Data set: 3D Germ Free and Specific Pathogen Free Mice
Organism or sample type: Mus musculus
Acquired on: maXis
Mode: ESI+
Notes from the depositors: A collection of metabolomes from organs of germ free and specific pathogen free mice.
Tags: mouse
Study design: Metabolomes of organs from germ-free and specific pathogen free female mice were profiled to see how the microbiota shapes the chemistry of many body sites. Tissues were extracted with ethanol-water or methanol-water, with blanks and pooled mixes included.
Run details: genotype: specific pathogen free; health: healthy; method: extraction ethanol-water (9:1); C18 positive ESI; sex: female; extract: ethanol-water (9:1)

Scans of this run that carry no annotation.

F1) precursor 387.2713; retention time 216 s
strong (>30%): 205.1315
medium (5-30%): 83.0608 110.0731 111.0722 119.0890 120.0782 127.0904 131.0047 141.9496 175.0882 178.1212 179.1250 181.1099 183.1485 190.0181 203.9829 205.0689 205.1742 207.1293 218.0405 226.8364 249.0394 258.9517 270.0888 274.0332 282.1345 284.9998 293.1210 299.1483 299.1826 312.1872 312.9744 344.8080 352.1516 353.1595 382.1481

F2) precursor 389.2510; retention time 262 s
strong (>30%): 205.1314 389.2512
medium (5-30%): 89.0631 115.0499 120.0127 139.0045 140.0776 149.0100 149.0610 150.0552 171.0323 177.0294 178.0783 178.1210 179.1197 185.0258 189.0219 191.1074 204.9891 206.1391 207.1435 211.0296 218.9631 223.1319 227.1059 238.1195 238.9054 247.0825 248.8448 249.1365 251.0352 252.0536 262.9752 331.2170 341.2551 387.2320

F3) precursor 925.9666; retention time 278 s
strong (>30%): 922.0073 923.0206
medium (5-30%): 156.0406 227.0819 236.1268 249.1146 258.8685 285.1374 335.1757 393.9105 623.7991 644.2502 677.9654 693.8594 704.6773 708.9686 709.3604 711.4849 724.7703 727.8292 739.3887 742.2563 808.9048 824.0590 825.0693 832.6407 836.7010 870.2306 875.7280 907.4343 908.7162 916.2762 922.1649 923.8856 924.0157 925.9592

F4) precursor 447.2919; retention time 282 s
strong (>30%): 447.2917
medium (5-30%): 100.9542 119.0480 129.1074 132.0079 132.1015 133.0674 156.1377 176.0999 181.1128 192.0790 195.1131 203.1069 209.1888 210.9664 225.0618 231.9912 233.9938 238.8966 244.9721 265.1561 266.9231 267.0205 268.1294 268.9013 295.0064 300.9392 311.1909 312.9115 323.2098 332.2168 335.6531 340.0706 362.1067 385.1154 410.8529

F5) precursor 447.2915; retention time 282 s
strong (>30%): 447.2886
medium (5-30%): 123.1160 172.9538 183.0224 186.1227 187.0704 188.9648 189.2381 191.0032 204.9153 223.9210 229.0695 232.9306 237.0535 245.1368 253.1059 263.1496 266.8353 268.1162 289.2170 293.1450 295.9117 300.9252 302.1091 308.1160 331.2246 334.0089 348.0753 356.3384 362.9998 363.0528 372.0044 385.2127 399.2192 429.8434 434.1029

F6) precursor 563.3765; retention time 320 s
strong (>30%): 563.3790
medium (5-30%): 120.0192 136.0162 196.8800 206.1320 227.9994 228.0505 229.0963 235.0589 244.1385 263.0784 280.9003 280.9703 291.7747 318.1616 318.9351 326.9618 337.1985 340.0227 345.1549 352.1925 358.0737 376.8505 384.7403 417.0157 427.2874 429.6781 451.4943 461.1461 464.1047 466.3343 475.3057 478.7138 502.2385 526.0993 552.3391

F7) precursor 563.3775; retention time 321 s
strong (>30%): 563.3743
medium (5-30%): 93.0443 110.0710 131.0024 131.0912 136.0811 137.0010 143.0839 145.9563 159.1073 166.0620 170.1029 182.9478 213.1603 219.0396 235.1473 244.1293 256.1602 260.7621 279.0909 305.0528 337.2059 338.0386 341.1817 350.1996 358.6571 362.1705 391.0553 395.9133 439.0493 446.1419 482.3394 482.9857 497.1862 505.3171 556.3267

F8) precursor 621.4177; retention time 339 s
strong (>30%): 621.4203
medium (5-30%): 131.0776 133.9701 169.0159 183.1085 191.1434 196.1056 201.0524 203.1039 204.1023 210.1472 226.1156 304.9212 310.1782 349.8243 351.0262 355.1425 361.1880 363.1778 381.0728 393.9937 398.1000 408.3544 423.2215 442.9068 452.5429 455.9917 477.0327 477.0978 477.9927 481.0136 481.0964 518.6898 521.1711 541.0133 551.0371

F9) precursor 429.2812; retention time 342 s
strong (>30%): 429.2824
medium (5-30%): 91.0554 95.0862 104.8662 133.0698 133.0997 136.9315 149.0128 159.0876 174.0144 176.0051 185.0993 191.0007 192.2335 203.0560 214.9815 227.1304 231.0598 237.1058 242.7218 245.0500 258.8819 274.8965 285.0374 289.0687 295.1906 300.9842 321.0623 331.0405 337.0278 340.3055 373.0830 387.2325 388.2467 389.2265 401.0688

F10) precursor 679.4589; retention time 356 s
strong (>30%): 679.4586
medium (5-30%): 151.0064 161.0969 169.0210 197.0167 247.1326 266.1017 282.0410 289.0715 290.0964 299.1654 305.1848 313.8753 339.1580 344.1845 347.1633 358.0363 363.1624 366.7206 367.0861 371.1113 389.1551 394.2144 418.1735 461.3084 472.9340 480.9652 489.0509 501.2813 517.1060 517.9019 525.2244 549.0179 617.1740 625.2845 634.4090

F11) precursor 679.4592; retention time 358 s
strong (>30%): 679.4595
medium (5-30%): 156.0954 197.1284 214.1222 216.1339 224.8827 245.1648 305.2092 315.0531 323.1667 340.0226 343.1160 350.1365 358.9811 377.2599 379.1077 385.2008 385.2438 389.0886 389.1670 391.3150 405.2149 415.0249 417.1662 425.1127 467.7350 485.1859 510.2447 535.1707 552.1152 560.2112 591.0513 592.0327 602.9604 604.9830 656.3352

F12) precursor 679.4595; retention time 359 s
strong (>30%): 679.4615
medium (5-30%): 80.9465 116.9169 116.9599 201.1202 213.8839 263.0692 264.2634 275.0974 275.1205 280.9908 283.1475 291.0931 299.1040 350.1852 354.1394 354.1805 358.1910 374.1278 398.9216 400.1852 413.1891 423.1481 428.7151 430.7921 431.1346 437.1718 454.3803 462.9414 477.0199 525.7401 556.0369 561.1578 595.0068 622.0190 669.5508

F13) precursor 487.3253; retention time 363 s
strong (>30%): 487.3237
medium (5-30%): 140.9261 145.9372 151.0139 180.9550 182.1254 189.0140 193.0693 203.1011 205.0036 213.1461 238.9211 247.1579 250.1922 261.1125 262.8853 267.1634 275.9090 283.0537 297.1544 324.8665 325.0349 331.2355 339.0669 352.0140 359.1735 367.1436 380.8246 391.0834 420.1357 421.0524 427.3250 430.1898 445.2737 447.1801 470.1589

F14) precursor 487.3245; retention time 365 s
strong (>30%): 487.3237
medium (5-30%): 74.9042 94.0673 131.0708 153.0876 170.1368 178.8939 192.9947 194.9993 203.0473 219.0193 224.8650 260.8780 266.9718 270.2165 280.9007 285.1478 285.2418 289.2036 294.1023 317.1878 337.1552 337.2004 344.1627 393.2011 427.1401 430.2310 431.2212 438.9207 444.9047 445.2786 446.2895 448.0381 452.1752 469.9090 485.3121

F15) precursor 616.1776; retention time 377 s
strong (>30%): 616.1738
medium (5-30%): 136.0743 147.1115 156.0830 166.9754 242.9445 245.1027 247.1297 256.1383 278.9250 283.0240 299.1623 304.9525 317.9529 329.2054 330.9859 337.2714 339.2169 343.1346 343.9156 387.0995 425.1703 457.2321 469.0733 497.0537 504.1342 521.1552 543.2998 549.2281 557.1578 557.2466 558.1716 566.0325 582.4663 591.5882 614.1739

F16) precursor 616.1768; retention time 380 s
strong (>30%): 557.1624 616.1777
medium (5-30%): 283.0229 555.1682 558.1689 614.1785
weak (<5%): 104.1061 184.0755 218.1200 231.1955 285.0337 337.2747 349.6979 377.0362 378.2917 378.8525 407.1582 416.8255 420.2130 421.2405 437.1857 440.0458 445.2065 460.9247 471.0213 483.1348 496.1191 498.1488 517.9793 537.1273 543.1505 553.8966 556.1773 556.9651 589.1780 608.9502

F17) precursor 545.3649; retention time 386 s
strong (>30%): 545.3628
medium (5-30%): 97.0635 107.9683 116.9918 119.0845 124.0840 127.1159 130.0552 131.9847 147.1328 159.1197 181.0187 184.0730 185.0770 187.1505 193.0495 203.1783 205.1284 208.0006 249.9999 287.2254 323.1018 323.2054 329.0063 334.2262 351.2490 361.2696 362.2685 370.1694 370.9079 375.2735 376.0826 448.2811 471.1670 503.3167 503.7494

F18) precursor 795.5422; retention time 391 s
strong (>30%): 795.5426
medium (5-30%): 146.9859 184.0742 288.1629 367.1849 375.1620 391.0866 461.2057 468.1689 484.2532 507.2401 527.0023 531.2548 531.3923 535.0552 542.2986 546.2498 566.3309 616.1222 616.1639 617.1835 619.1604 624.9959 635.2951 642.1224 644.9918 651.5258 662.0814 672.1341 674.3159 700.9617 703.0842 708.3438 732.2653 734.3355 745.1995

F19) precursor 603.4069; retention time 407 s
strong (>30%): 603.4080
medium (5-30%): 98.9844 104.1082 164.0727 167.1090 184.1132 190.0155 198.9749 269.7853 293.1416 296.2846 297.1646 302.1368 309.1253 313.2737 314.2666 323.1283 339.2868 340.2831 341.2878 341.3087 380.6809 388.2306 450.2623 451.1106 459.2500 460.8222 466.7470 468.2943 485.7774 501.7981 518.3358 551.1071 561.1435 561.3582 596.2048

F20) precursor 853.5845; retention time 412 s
strong (>30%): 853.5825
medium (5-30%): 99.0775 105.1125 161.0036 235.0590 324.9666 379.1581 450.3212 459.2549 460.2504 516.7130 519.3343 524.2775 545.3865 566.0984 573.1246 573.2388 577.3105 597.3359 616.1672 647.4989 651.0952 652.0695 653.3239 663.0132 671.4702 691.1030 697.4932 724.1019 736.8724 747.0247 758.3409 808.9844 810.1891 818.1185 834.2595

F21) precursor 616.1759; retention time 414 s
strong (>30%): 557.1619 616.1748
medium (5-30%): 150.0530 166.0494 184.0752 219.1693 220.1091 264.2827 274.1750 289.2171 308.9471 314.0306 329.1117 339.3105 343.2303 364.8884 374.2584 427.1935 427.3784 494.3143 510.2719 511.0850 518.3285 555.1652 555.1980 557.0778 557.2709 557.4579 558.1646 614.0822 614.1808
weak (<5%): 296.3599 308.1371 505.2954 532.2550 573.3582

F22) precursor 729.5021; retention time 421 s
strong (>30%): 376.2462 377.2477
medium (5-30%): 84.9033 125.0027 184.0718 198.9694 204.1480 231.1141 296.2780 317.1850 320.7239 362.2204 372.2233 375.7022 377.1938 378.1845 378.2501 379.2098 380.6852 408.1820 417.2033 443.2545 461.1043 493.8816 506.7266 510.7529 538.4045 582.9994 583.1482 584.1470 585.1613 671.2032 687.2058 699.5746 727.3265 727.7662

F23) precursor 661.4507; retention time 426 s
strong (>30%): 661.4492
medium (5-30%): 122.8451 185.1288 210.1356 219.0134 221.0509 223.0117 242.2881 248.1338 263.1432 294.2147 337.2172 359.9989 365.1504 368.2299 380.2816 383.1594 389.1555 415.1146 422.2202 441.2267 449.0189 460.1824 463.7628 478.3448 581.2339 599.0330 602.2776 604.3185 617.1873 617.3524 617.8315 618.1822 619.1713 658.4609 659.3641

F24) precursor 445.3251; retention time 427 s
strong (>30%): 87.0467 92.0556 108.0862 115.0713 117.0938 137.1150 175.1355 181.1206 184.0685 190.1232 195.0573 211.0975 236.1251 237.1298 239.0468 251.7224 254.1091 254.1380 261.1089 274.8268 275.1267 276.1234 295.1904 295.2792 313.2804 321.2361 336.1414 340.3194 341.1781 343.1858 355.2245 385.1734 388.2437 391.3542 405.1348 443.2104

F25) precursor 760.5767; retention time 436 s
strong (>30%): 184.0726
medium (5-30%): 111.9456 115.0714 146.9789 164.0065 185.0802 292.1114 302.1265 333.1920 335.2053 338.2291 339.1584 341.1858 366.1464 389.0536 408.9974 420.1823 421.2355 465.2409 467.2016 546.3483 554.0932 573.4630 578.5157 580.9514 619.4682 645.3020 646.2809 646.3135 657.2578 683.3027 698.4705 717.1865 726.4203 739.2545 758.6097

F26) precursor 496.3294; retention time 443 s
strong (>30%): 496.3310
medium (5-30%): 115.0863 117.0890 135.1160 157.1011 159.1225 184.0700 208.1061 232.1242 232.8759 243.2110 258.1523 276.1601 277.2147 282.1380 293.1517 304.1683 322.1610 324.1358 326.1682 339.1801 381.2317 382.1871 383.0231 384.4405 388.2813 390.2894 424.8874 438.3043 445.2776 446.3269 448.2776 476.2731 494.1682 494.3117 494.3936

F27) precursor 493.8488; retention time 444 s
strong (>30%): 77.9469 99.0834 108.0842 117.0866 117.1060 123.0765 163.0785 167.0652 175.1272 176.1340 186.1253 207.1407 215.1414 216.0579 217.1462 244.1697 258.1526 265.1483 276.1582 277.0711 297.9942 305.1551 322.1603 323.2166 345.1034 364.1720 380.2386 382.2064 389.2538 429.2663 434.2761 435.2868 437.3024 467.7005 491.3717 492.2982

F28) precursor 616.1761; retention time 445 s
strong (>30%): 557.1640 616.1815
medium (5-30%): 147.0872 158.0685 175.0330 184.0783 187.0512 227.1299 227.7655 230.2110 235.1260 259.0925 262.9205 264.2663 291.2318 301.1423 316.8548 340.9799 345.0739 415.0332 417.1661 433.3161 441.3098 443.1491 466.2915 480.0981 508.7863 514.1946 517.1151 520.1527 531.2552 558.1642 570.3249 601.1459 614.1885 614.3870

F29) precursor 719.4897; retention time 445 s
strong (>30%): 719.4884
medium (5-30%): 72.9506 123.0765 137.1593 151.0114 184.0755 185.0773 191.1762 204.1079 215.1647 240.2285 318.9530 330.1544 341.2075 341.3067 361.2708 362.1782 362.2349 367.2195 380.2573 414.3087 415.2479 453.0079 469.1418 478.2809 537.3525 537.3894 578.3138 578.5241 607.0234 616.1836 641.1913 662.2916 668.3829 679.2032 681.4638

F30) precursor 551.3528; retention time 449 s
strong (>30%): 551.3559
medium (5-30%): 104.1101 111.1162 124.9959 137.0941 147.1210 162.0520 175.0015 184.0725 185.0767 186.0766 187.0921 191.1076 193.1935 196.1250 200.0023 209.0218 215.0277 263.1269 264.1662 287.1469 297.1781 313.2735 327.9369 334.1904 335.2232 342.3027 343.3111 367.3273 428.7765 464.2807 465.1034 487.2767 498.2241 506.3628 524.2502
